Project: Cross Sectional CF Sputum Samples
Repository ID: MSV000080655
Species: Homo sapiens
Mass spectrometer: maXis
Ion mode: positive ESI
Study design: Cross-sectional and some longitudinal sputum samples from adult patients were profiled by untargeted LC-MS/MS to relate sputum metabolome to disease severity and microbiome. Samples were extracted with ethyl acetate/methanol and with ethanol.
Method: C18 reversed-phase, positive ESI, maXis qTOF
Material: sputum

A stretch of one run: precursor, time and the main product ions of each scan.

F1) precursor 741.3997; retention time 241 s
739.4828 16
616.7723 20
526.7702 18
502.2515 15
478.2388 15
447.1270 17
400.1852 16
378.1700 20
358.1972 15
356.1910 16
299.1080 16
268.1714 17
230.1678 17
203.0851 19
188.1091 28
187.1067 100
166.0851 17
130.0795 20

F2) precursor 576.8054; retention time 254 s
565.3270 12
564.3098 29
476.2094 14
453.7336 15
397.2031 14
361.1841 16
343.1592 14
248.1431 12
247.1427 42
244.1707 17
220.1511 18
219.1488 100
186.1231 14
182.0787 13
159.0909 13
136.0751 25
129.0990 16
120.0811 80

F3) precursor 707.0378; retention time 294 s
563.1522 16
519.2599 15
412.2284 17
385.6847 15
375.2370 18
366.9523 16
262.1474 16
246.0970 34
245.1330 17
231.1702 16
229.1535 100
215.1400 18
207.1220 15
185.1320 14
118.0814 15
104.0519 15
90.1039 14
86.1000 28

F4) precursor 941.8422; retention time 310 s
820.7512 68
803.8620 58
708.5458 76
706.8430 56
692.0489 58
577.7606 59
461.8743 68
371.2369 54
359.1268 62
274.0891 57
252.1288 71
226.9489 66
219.1352 90
203.1181 74
195.0192 100
175.1041 71
135.0065 62
59.9291 69

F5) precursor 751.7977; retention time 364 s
691.7924 17
569.0304 17
465.1138 15
438.1936 32
437.1917 100
355.2382 21
348.1848 25
249.1562 17
243.1405 18
240.9489 15
228.1302 16
201.1602 18
199.0876 16
191.0888 16
184.0729 18
143.1165 16
136.0774 39
86.0960 15

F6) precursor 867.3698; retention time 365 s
494.2990 5
455.1694 11
454.1658 21
453.2358 5
453.1658 100
442.7487 5
437.2529 5
437.1845 17
356.2055 5
319.3376 7
277.1913 6
267.2148 5
251.1574 5
247.2473 6
242.1422 13
159.0794 5
126.0593 7
101.0684 5

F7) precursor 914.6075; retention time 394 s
706.0826 10
633.2366 11
589.7539 10
566.3320 11
544.3863 10
543.3226 43
542.4199 11
542.3184 100
507.2510 18
501.2272 12
483.2441 21
436.3062 12
400.2248 10
396.2816 12
395.2822 15
324.0730 11
278.9253 11
244.1193 15

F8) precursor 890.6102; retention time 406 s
664.2366 14
628.5286 15
546.3532 15
520.3263 34
519.3183 58
518.3192 100
506.5688 13
496.3393 16
460.2483 14
459.2436 21
399.4896 13
336.1650 14
270.9816 14
264.2663 14
204.0863 13
203.1332 14
105.1029 13
104.1081 54

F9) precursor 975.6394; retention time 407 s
936.4506 13
903.2737 14
815.0103 13
630.6007 17
574.2166 13
519.3233 16
518.3204 38
499.3422 14
498.3378 16
497.3509 23
496.3385 100
485.2592 19
459.3168 15
454.3016 14
358.7694 16
260.1013 14
105.1111 13
104.1121 13

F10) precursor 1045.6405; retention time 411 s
904.1642 10
568.2563 21
545.3362 12
544.3367 53
524.3570 10
524.2828 15
523.3574 30
522.3519 100
519.3275 18
518.3771 10
518.3117 19
492.1587 9
442.8332 9
339.2849 12
222.0170 9
197.1294 9
184.0732 50
104.1071 16

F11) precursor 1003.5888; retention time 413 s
857.3721 17
632.2615 18
544.3354 29
524.3552 17
524.2666 38
523.3619 31
522.3521 68
518.3481 17
481.3188 17
480.3054 35
464.5572 19
462.2927 29
339.2886 31
322.1542 17
184.0720 100
174.1533 17
146.9855 16
93.1080 16

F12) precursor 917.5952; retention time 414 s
864.4762 15
655.3363 14
599.2488 14
545.3400 34
544.3311 100
524.2818 16
522.3596 19
504.3356 18
485.2609 19
484.2610 17
482.3592 30
482.2552 22
480.3142 19
480.3051 18
462.2955 19
438.2914 48
249.2458 15
70.9809 15
